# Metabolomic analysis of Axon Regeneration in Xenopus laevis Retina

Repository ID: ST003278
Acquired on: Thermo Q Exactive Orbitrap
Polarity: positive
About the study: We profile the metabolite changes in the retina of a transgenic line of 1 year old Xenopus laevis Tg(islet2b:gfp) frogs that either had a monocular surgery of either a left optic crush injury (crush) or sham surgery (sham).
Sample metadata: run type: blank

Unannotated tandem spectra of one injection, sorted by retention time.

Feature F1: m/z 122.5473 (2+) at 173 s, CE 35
[56.966, 100%] | [79.018, 41%] | [88.024, 40%] | [90.526, 38%] | [102.034, 24%] | [99.532, 17%] | [70.013, 12%] | [111.039, 11%] | [80.948, 8%] | [81.521, 8%] | [80.035, 6%] | [67.510, 5%] | [58.505, 5%] | [82.053, 5%] | [87.656, 5%] | [100.025, 5%] | [76.516, 5%] | [81.053, 5%] | [122.547, 4%] | [91.543, 4%] | [97.992, 3%] | [87.654, 3%]

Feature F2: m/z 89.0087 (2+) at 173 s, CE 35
[72.045, 100%] | [91.863, 26%] | [93.999, 24%] | [130.944, 23%] | [54.913, 23%] | [170.335, 22%] | [131.520, 22%] | [71.069, 22%] | [158.761, 21%] | [58.621, 21%] | [103.780, 21%] | [99.026, 21%] | [141.941, 21%] | [167.658, 21%] | [58.066, 20%] | [124.927, 20%] | [74.162, 20%] | [66.044, 20%] | [96.457, 19%] | [71.811, 19%] | [75.473, 19%] | [133.306, 19%]

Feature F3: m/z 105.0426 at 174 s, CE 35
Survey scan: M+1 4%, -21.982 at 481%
[64.016, 100%] | [93.918, 3%] | [91.862, 2%] | [98.980, 2%]

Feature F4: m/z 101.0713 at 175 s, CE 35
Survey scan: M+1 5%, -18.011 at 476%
[60.045, 100%]

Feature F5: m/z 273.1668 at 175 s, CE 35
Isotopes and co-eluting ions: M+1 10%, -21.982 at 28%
[273.167, 100%] | [273.135, 1%] | [273.198, 1%] | [273.142, 1%]

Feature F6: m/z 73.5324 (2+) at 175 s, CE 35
[58.066, 100%]

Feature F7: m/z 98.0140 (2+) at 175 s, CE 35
[57.045, 100%] | [87.651, 19%] | [56.050, 17%] | [57.054, 13%] | [57.071, 10%] | [80.996, 8%] | [87.648, 8%] | [131.203, 8%] | [154.950, 7%] | [128.167, 7%] | [119.747, 7%] | [153.509, 7%] | [79.181, 7%] | [162.872, 7%] | [83.404, 7%] | [117.651, 6%] | [54.955, 6%] | [136.739, 6%] | [70.500, 6%] | [131.239, 6%] | [130.164, 6%] | [70.401, 6%]

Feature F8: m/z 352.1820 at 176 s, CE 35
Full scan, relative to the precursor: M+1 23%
[74.097, 100%] | [279.093, 34%] | [219.057, 7%]

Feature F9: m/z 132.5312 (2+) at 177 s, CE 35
[72.081, 100%] | [112.018, 7%] | [100.510, 4%] | [111.519, 3%] | [117.960, 3%] | [91.055, 3%] | [89.003, 3%] | [100.011, 2%] | [73.065, 2%]

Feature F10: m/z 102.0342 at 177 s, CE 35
[60.045, 100%] | [61.048, 95%] | [61.029, 27%] | [61.040, 18%] | [61.042, 15%]

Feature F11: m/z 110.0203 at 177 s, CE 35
[69.045, 100%] | [64.013, 44%] | [73.019, 42%] | [63.986, 40%]

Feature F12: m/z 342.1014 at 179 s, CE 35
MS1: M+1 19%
[301.075, 100%] | [342.101, 20%] | [319.086, 2%]

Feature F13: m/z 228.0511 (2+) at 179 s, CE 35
[186.981, 100%] | [163.965, 89%] | [116.952, 88%] | [117.960, 58%] | [118.967, 57%] | [219.057, 56%] | [141.983, 54%] | [146.030, 49%] | [134.962, 41%] | [95.086, 38%] | [164.021, 33%] | [149.987, 33%] | [169.045, 29%] | [187.037, 28%] | [142.991, 27%] | [216.543, 26%] | [145.954, 25%] | [112.967, 24%] | [187.056, 23%] | [158.986, 20%] | [100.957, 19%] | [157.978, 18%]

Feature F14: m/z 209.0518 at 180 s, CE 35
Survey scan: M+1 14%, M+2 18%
[145.009, 100%] | [168.025, 71%] | [163.020, 47%] | [186.036, 26%] | [121.993, 23%] | [209.052, 16%] | [140.004, 9%] | [126.999, 8%] | [84.960, 8%] | [103.983, 8%] | [187.056, 3%] | [144.032, 2%]

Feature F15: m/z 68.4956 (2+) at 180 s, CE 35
[87.660, 100%] | [91.862, 87%] | [91.864, 76%] | [87.657, 62%] | [87.614, 45%] | [81.374, 43%] | [72.334, 42%] | [130.491, 41%] | [60.372, 39%] | [91.557, 38%] | [73.178, 37%] | [66.131, 37%] | [96.782, 36%] | [58.106, 36%]

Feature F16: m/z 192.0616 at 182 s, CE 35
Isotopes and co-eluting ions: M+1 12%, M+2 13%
[128.019, 100%] | [151.035, 65%] | [100.025, 24%] | [110.009, 21%] | [146.030, 16%] | [82.014, 13%] | [86.993, 11%] | [123.040, 10%] | [105.004, 8%] | [68.983, 7%] | [169.046, 6%] | [118.035, 5%] | [170.066, 4%] | [192.061, 3%] | [141.051, 3%]

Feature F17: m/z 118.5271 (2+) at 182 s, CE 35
[60.045, 100%] | [58.066, 19%] | [100.112, 18%] | [72.081, 9%] | [74.097, 4%] | [100.040, 3%] | [101.116, 3%] | [72.045, 3%] | [73.048, 3%] | [112.967, 3%] | [59.050, 3%] | [101.023, 3%] | [100.076, 3%]

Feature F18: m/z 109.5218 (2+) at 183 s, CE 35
[87.657, 100%] | [87.655, 58%] | [112.967, 54%] | [86.506, 54%] | [107.540, 47%] | [128.985, 46%] | [195.773, 46%] | [68.755, 45%] | [195.976, 45%] | [195.817, 40%] | [192.300, 40%] | [195.076, 39%] | [59.426, 38%] | [61.924, 35%]

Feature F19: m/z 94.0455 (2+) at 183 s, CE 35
[87.654, 100%] | [145.275, 47%] | [91.863, 42%] | [170.385, 34%] | [98.758, 33%] | [177.482, 32%] | [110.162, 32%] | [160.541, 31%] | [131.315, 30%] | [68.406, 27%] | [63.612, 24%]

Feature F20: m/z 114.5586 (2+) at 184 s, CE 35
[71.030, 100%] | [82.538, 85%] | [94.046, 37%] | [80.035, 22%] | [74.097, 17%] | [74.061, 16%] | [91.543, 14%] | [71.530, 11%] | [100.025, 10%] | [83.038, 9%] | [62.024, 8%] | [73.532, 7%] | [94.546, 6%] | [123.041, 6%] | [82.014, 5%] | [114.559, 4%] | [118.035, 4%] | [80.535, 3%] | [92.053, 3%] | [103.051, 3%] | [59.522, 3%] | [103.561, 3%]

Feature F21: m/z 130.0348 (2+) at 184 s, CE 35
[112.967, 100%] | [86.506, 98%] | [98.014, 82%] | [109.522, 39%] | [153.993, 21%] | [95.511, 14%] | [89.009, 13%] | [77.501, 13%] | [71.941, 6%] | [98.516, 5%] | [87.008, 4%] | [74.998, 4%] | [110.023, 3%] | [130.035, 3%] | [113.970, 2%] | [119.037, 2%] | [65.993, 2%]

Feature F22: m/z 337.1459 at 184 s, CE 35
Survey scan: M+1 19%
[59.061, 100%] | [279.093, 19%] | [219.057, 4%] | [130.933, 2%] | [148.943, 2%]

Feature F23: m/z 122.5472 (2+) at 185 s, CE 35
[56.966, 100%] | [79.018, 49%] | [90.526, 45%] | [88.024, 36%] | [99.531, 29%] | [102.034, 19%] | [80.948, 12%] | [70.013, 12%] | [81.521, 12%] | [111.039, 10%] | [87.657, 9%] | [87.654, 8%] | [104.071, 6%] | [76.516, 6%] | [80.050, 6%] | [196.252, 6%] | [196.486, 5%] | [81.017, 5%] | [159.098, 5%] | [104.345, 4%] | [110.318, 4%] | [243.695, 4%]

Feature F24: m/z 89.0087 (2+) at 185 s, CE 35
[72.045, 100%] | [91.862, 40%] | [91.864, 31%] | [72.082, 28%] | [119.328, 28%] | [132.260, 27%] | [94.025, 26%] | [158.977, 25%] | [54.967, 25%] | [130.845, 24%] | [61.931, 24%] | [139.211, 24%] | [93.723, 24%] | [154.037, 22%] | [61.678, 21%] | [67.269, 20%]

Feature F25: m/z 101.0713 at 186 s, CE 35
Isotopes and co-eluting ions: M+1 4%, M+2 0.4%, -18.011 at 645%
[60.045, 100%]

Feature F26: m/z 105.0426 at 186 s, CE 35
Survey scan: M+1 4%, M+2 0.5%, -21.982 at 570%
[64.016, 100%] | [87.655, 4%] | [87.658, 3%] | [65.785, 2%] | [90.752, 2%]

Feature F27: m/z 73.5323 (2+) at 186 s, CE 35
[56.050, 100%]

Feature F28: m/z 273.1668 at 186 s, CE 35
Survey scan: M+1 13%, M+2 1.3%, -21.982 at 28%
[273.167, 100%] | [273.136, 1%] | [273.198, 1%] | [273.142, 1%]

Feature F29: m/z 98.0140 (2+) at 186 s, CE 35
[57.045, 100%] | [87.657, 22%] | [56.050, 18%] | [184.070, 11%] | [57.071, 10%] | [70.066, 10%] | [93.603, 9%] | [195.798, 9%] | [122.688, 9%] | [195.998, 9%] | [132.673, 8%] | [131.070, 8%] | [94.075, 8%] | [187.630, 8%] | [196.235, 8%] | [116.929, 8%] | [143.566, 8%] | [140.122, 7%] | [174.977, 7%] | [57.014, 7%] | [70.501, 7%] | [50.125, 7%]

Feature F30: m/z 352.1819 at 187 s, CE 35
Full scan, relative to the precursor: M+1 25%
[74.097, 100%] | [279.093, 34%] | [219.057, 5%]

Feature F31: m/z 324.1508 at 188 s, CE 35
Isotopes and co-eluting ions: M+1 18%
[279.093, 100%] | [219.057, 21%] | [277.967, 6%] | [207.962, 5%] | [201.046, 4%] | [259.957, 4%] | [300.983, 4%] | [249.973, 2%] | [236.974, 2%] | [233.978, 2%]

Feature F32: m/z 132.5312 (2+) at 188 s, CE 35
[72.081, 100%] | [112.018, 5%] | [100.510, 4%] | [117.960, 3%] | [111.519, 3%] | [91.055, 3%] | [88.504, 3%] | [100.011, 3%] | [89.002, 3%] | [98.008, 2%]

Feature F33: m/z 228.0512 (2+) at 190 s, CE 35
[186.981, 100%] | [163.965, 68%] | [116.952, 56%] | [117.960, 47%] | [118.967, 42%] | [95.086, 38%] | [141.983, 36%] | [134.962, 34%] | [219.057, 32%] | [142.991, 28%] | [146.030, 24%] | [175.148, 23%] | [145.954, 22%] | [109.101, 22%] | [169.046, 21%] | [205.035, 21%] | [228.051, 20%] | [158.986, 20%] | [216.543, 20%] | [81.070, 19%] | [149.987, 19%] | [76.933, 15%]

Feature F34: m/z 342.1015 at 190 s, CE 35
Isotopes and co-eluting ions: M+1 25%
[301.075, 100%] | [342.101, 20%] | [84.960, 10%] | [150.941, 5%] | [171.959, 4%] | [173.956, 4%] | [132.930, 4%] | [130.933, 4%] | [255.885, 4%] | [319.085, 3%] | [238.915, 3%] | [148.943, 2%]

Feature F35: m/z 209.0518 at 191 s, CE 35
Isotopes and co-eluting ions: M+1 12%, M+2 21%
[145.009, 100%] | [168.025, 76%] | [163.020, 52%] | [186.036, 29%] | [121.993, 23%] | [209.052, 19%] | [84.960, 13%] | [140.004, 9%] | [126.999, 8%] | [103.983, 6%] | [187.056, 4%] | [125.986, 3%] | [144.032, 3%] | [145.035, 2%] | [167.048, 2%]

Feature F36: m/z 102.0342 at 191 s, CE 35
[60.045, 100%] | [61.048, 91%] | [61.029, 27%] | [61.040, 18%] | [61.042, 15%]

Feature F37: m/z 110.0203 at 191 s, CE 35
[87.661, 100%] | [94.814, 38%] | [86.506, 38%] | [84.125, 35%] | [95.335, 33%] | [62.960, 33%] | [71.911, 32%] | [51.921, 29%] | [58.678, 28%] | [57.497, 28%]

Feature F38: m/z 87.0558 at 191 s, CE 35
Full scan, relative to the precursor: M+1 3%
[70.066, 100%] | [87.056, 49%] | [74.061, 23%] | [74.097, 19%] | [65.012, 16%] | [63.025, 15%] | [70.021, 14%] | [54.970, 14%] | [51.922, 13%]

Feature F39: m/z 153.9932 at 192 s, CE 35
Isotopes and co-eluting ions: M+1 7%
[113.108, 100%] | [113.017, 34%] | [112.018, 26%] | [112.967, 24%] | [71.941, 22%] | [119.957, 17%] | [90.001, 13%] | [117.960, 11%] | [57.071, 10%] | [153.993, 10%] | [99.006, 10%] | [89.003, 9%] | [147.050, 9%] | [137.968, 8%] | [130.977, 7%] | [98.008, 6%] | [135.970, 6%] | [142.973, 6%] | [143.981, 5%] | [91.863, 5%] | [103.024, 5%] | [122.022, 4%]

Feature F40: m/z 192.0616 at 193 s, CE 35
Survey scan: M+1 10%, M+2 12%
[128.019, 100%] | [151.035, 70%] | [100.025, 22%] | [110.009, 21%] | [146.030, 17%] | [82.014, 12%] | [86.993, 10%] | [123.040, 10%] | [105.004, 8%] | [169.046, 6%] | [68.983, 6%] | [118.035, 5%] | [170.066, 4%] | [192.062, 3%] | [141.051, 2%]

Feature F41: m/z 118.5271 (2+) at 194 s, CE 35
[60.045, 100%] | [100.112, 29%] | [58.066, 16%] | [72.081, 10%] | [112.967, 8%] | [72.045, 4%] | [59.050, 4%] | [153.993, 3%] | [100.040, 3%] | [74.097, 3%] | [73.048, 3%] | [71.941, 2%] | [87.662, 2%]

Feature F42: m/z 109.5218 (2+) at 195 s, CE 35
[87.662, 100%] | [112.967, 73%] | [69.045, 72%] | [210.551, 52%] | [195.805, 52%] | [144.556, 48%] | [54.969, 48%] | [124.224, 47%] | [131.756, 47%] | [61.937, 46%] | [174.386, 45%] | [149.735, 43%] | [87.208, 42%] | [198.174, 42%] | [58.189, 41%] | [59.564, 40%] | [62.056, 39%] | [72.961, 38%] | [103.510, 38%] | [63.628, 36%] | [61.835, 35%]

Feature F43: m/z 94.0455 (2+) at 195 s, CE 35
[87.658, 100%] | [91.862, 59%] | [94.045, 48%] | [54.973, 48%] | [110.295, 47%] | [67.836, 42%] | [51.037, 41%] | [110.494, 41%] | [185.158, 41%] | [73.370, 41%] | [185.902, 40%] | [98.565, 39%] | [129.572, 39%] | [86.295, 39%] | [76.661, 38%] | [104.256, 37%] | [79.814, 37%] | [57.549, 37%] | [68.218, 37%] | [52.634, 36%] | [78.755, 36%] | [79.365, 35%]

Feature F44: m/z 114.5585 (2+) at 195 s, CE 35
[71.030, 100%] | [82.538, 83%] | [94.045, 41%] | [80.035, 24%] | [74.097, 14%] | [74.061, 11%] | [71.530, 11%] | [91.543, 10%] | [62.024, 9%] | [73.532, 9%] | [100.025, 8%] | [83.038, 8%] | [123.040, 5%] | [82.014, 5%] | [94.546, 5%] | [114.559, 3%] | [103.561, 2%] | [59.522, 2%] | [92.053, 2%] | [80.535, 2%] | [103.051, 2%] | [118.035, 2%]

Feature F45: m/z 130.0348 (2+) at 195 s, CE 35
[86.506, 100%] | [112.967, 86%] | [98.014, 85%] | [109.522, 42%] | [153.993, 18%] | [89.009, 15%] | [77.501, 13%] | [95.511, 12%] | [98.516, 6%] | [71.941, 5%] | [74.998, 4%] | [87.008, 4%] | [98.512, 3%] | [110.024, 3%] | [65.993, 3%] | [107.019, 2%] | [119.037, 2%] | [130.035, 2%] | [87.005, 2%]

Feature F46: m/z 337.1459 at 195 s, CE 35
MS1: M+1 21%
[59.061, 100%] | [279.093, 19%] | [219.057, 3%]

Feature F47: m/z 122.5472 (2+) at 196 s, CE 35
[56.966, 100%] | [79.018, 49%] | [90.526, 42%] | [88.024, 39%] | [99.531, 22%] | [102.034, 13%] | [67.511, 13%] | [81.521, 9%] | [111.040, 7%] | [70.013, 7%] | [87.658, 6%] | [91.862, 5%] | [79.520, 4%] | [81.053, 4%] | [122.547, 4%] | [97.992, 4%] | [196.206, 4%] | [80.948, 3%] | [97.029, 3%] | [100.025, 3%] | [127.749, 3%] | [84.912, 3%]

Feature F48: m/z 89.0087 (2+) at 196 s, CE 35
[72.045, 100%] | [91.862, 42%] | [158.805, 25%] | [131.283, 24%] | [62.383, 23%] | [80.942, 23%] | [70.596, 22%] | [68.197, 22%] | [82.869, 21%] | [158.334, 21%] | [102.749, 20%] | [150.024, 20%] | [118.552, 20%] | [61.155, 20%] | [62.777, 19%] | [61.597, 19%] | [54.806, 19%] | [119.047, 18%] | [74.083, 18%] | [52.092, 18%] | [54.925, 18%] | [51.721, 18%]

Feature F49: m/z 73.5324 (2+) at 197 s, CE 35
[56.050, 100%] | [58.066, 83%]

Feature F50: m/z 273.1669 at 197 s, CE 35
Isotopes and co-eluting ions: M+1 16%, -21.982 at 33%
[273.167, 100%] | [273.136, 1%] | [273.198, 1%] | [273.142, 1%]

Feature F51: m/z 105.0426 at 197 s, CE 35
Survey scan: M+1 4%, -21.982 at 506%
[64.016, 100%] | [87.650, 5%] | [87.647, 3%] | [65.313, 3%] | [83.940, 3%] | [94.551, 3%] | [60.625, 3%] | [61.968, 2%] | [73.855, 2%] | [62.168, 2%] | [51.818, 2%]

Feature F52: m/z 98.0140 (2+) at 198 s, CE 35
[57.045, 100%] | [87.649, 28%] | [56.050, 18%] | [73.755, 15%] | [110.438, 14%] | [196.420, 13%] | [81.073, 13%] | [151.522, 13%] | [88.817, 13%] | [167.634, 13%] | [181.665, 12%] | [192.572, 12%] | [119.185, 12%] | [73.364, 11%] | [54.099, 11%] | [75.117, 11%] | [71.482, 11%] | [73.700, 10%]

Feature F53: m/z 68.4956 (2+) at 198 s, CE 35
[87.652, 100%] | [93.839, 45%] | [62.079, 44%] | [110.518, 43%] | [119.711, 41%] | [55.228, 39%] | [70.729, 39%] | [129.178, 38%] | [55.876, 36%] | [124.613, 35%] | [58.513, 35%] | [60.175, 34%] | [112.046, 33%] | [76.664, 33%] | [50.056, 33%] | [52.682, 32%] | [60.625, 31%] | [52.270, 29%]

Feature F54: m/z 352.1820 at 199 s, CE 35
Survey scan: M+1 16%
[74.097, 100%] | [279.093, 32%] | [219.057, 7%]

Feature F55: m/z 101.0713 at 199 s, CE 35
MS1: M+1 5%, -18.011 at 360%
[60.045, 100%]

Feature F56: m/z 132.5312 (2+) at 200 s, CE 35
[72.081, 100%] | [112.018, 7%] | [100.510, 6%] | [100.011, 6%] | [111.519, 5%] | [89.002, 4%] | [88.504, 4%] | [117.960, 4%] | [98.008, 4%] | [91.055, 3%] | [158.986, 3%] | [109.515, 3%] | [135.970, 2%] | [114.055, 2%]

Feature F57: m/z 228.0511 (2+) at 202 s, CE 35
[186.981, 100%] | [163.965, 81%] | [116.952, 73%] | [117.960, 54%] | [118.967, 53%] | [219.057, 51%] | [141.983, 39%] | [134.962, 38%] | [149.987, 33%] | [146.030, 32%] | [142.991, 27%] | [95.086, 25%] | [112.967, 23%] | [157.978, 21%] | [145.954, 21%] | [216.543, 20%] | [158.986, 19%] | [169.046, 19%] | [205.035, 18%] | [57.071, 16%] | [109.102, 16%] | [175.148, 16%]

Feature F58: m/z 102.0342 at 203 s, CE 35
[60.045, 100%] | [61.048, 94%] | [61.029, 32%] | [61.040, 18%] | [61.042, 16%]

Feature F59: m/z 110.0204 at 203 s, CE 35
[98.014, 100%] | [71.941, 42%] | [74.998, 24%] | [54.938, 21%] | [98.856, 19%] | [104.946, 19%] | [66.961, 18%] | [99.960, 18%] | [62.015, 18%]

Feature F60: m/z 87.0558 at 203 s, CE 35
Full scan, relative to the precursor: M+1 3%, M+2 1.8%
[87.056, 100%] | [70.066, 84%] | [74.097, 25%] | [84.974, 17%] | [54.960, 14%]

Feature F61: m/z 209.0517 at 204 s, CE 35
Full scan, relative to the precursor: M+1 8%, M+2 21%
[145.009, 100%] | [168.025, 73%] | [163.020, 51%] | [186.036, 27%] | [121.993, 22%] | [209.052, 18%] | [84.960, 14%] | [140.004, 9%] | [103.983, 9%] | [126.999, 8%] | [187.056, 4%] | [144.032, 3%] | [125.986, 3%] | [167.013, 3%] | [167.048, 2%] | [143.997, 2%]

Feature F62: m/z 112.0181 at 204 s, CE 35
[71.061, 100%] | [69.071, 7%] | [70.066, 5%] | [100.011, 4%] | [70.074, 4%] | [84.081, 4%] | [54.922, 3%] | [95.024, 3%] | [72.076, 3%] | [53.003, 3%] | [50.990, 3%] | [50.976, 2%]

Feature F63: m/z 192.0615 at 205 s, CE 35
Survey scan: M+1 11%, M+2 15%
[128.019, 100%] | [151.035, 77%] | [100.025, 20%] | [110.009, 19%] | [146.030, 17%] | [123.040, 10%] | [82.014, 10%] | [86.993, 9%] | [169.046, 8%] | [105.004, 7%] | [68.983, 6%] | [118.035, 5%] | [170.066, 4%] | [192.061, 4%] | [141.051, 2%]
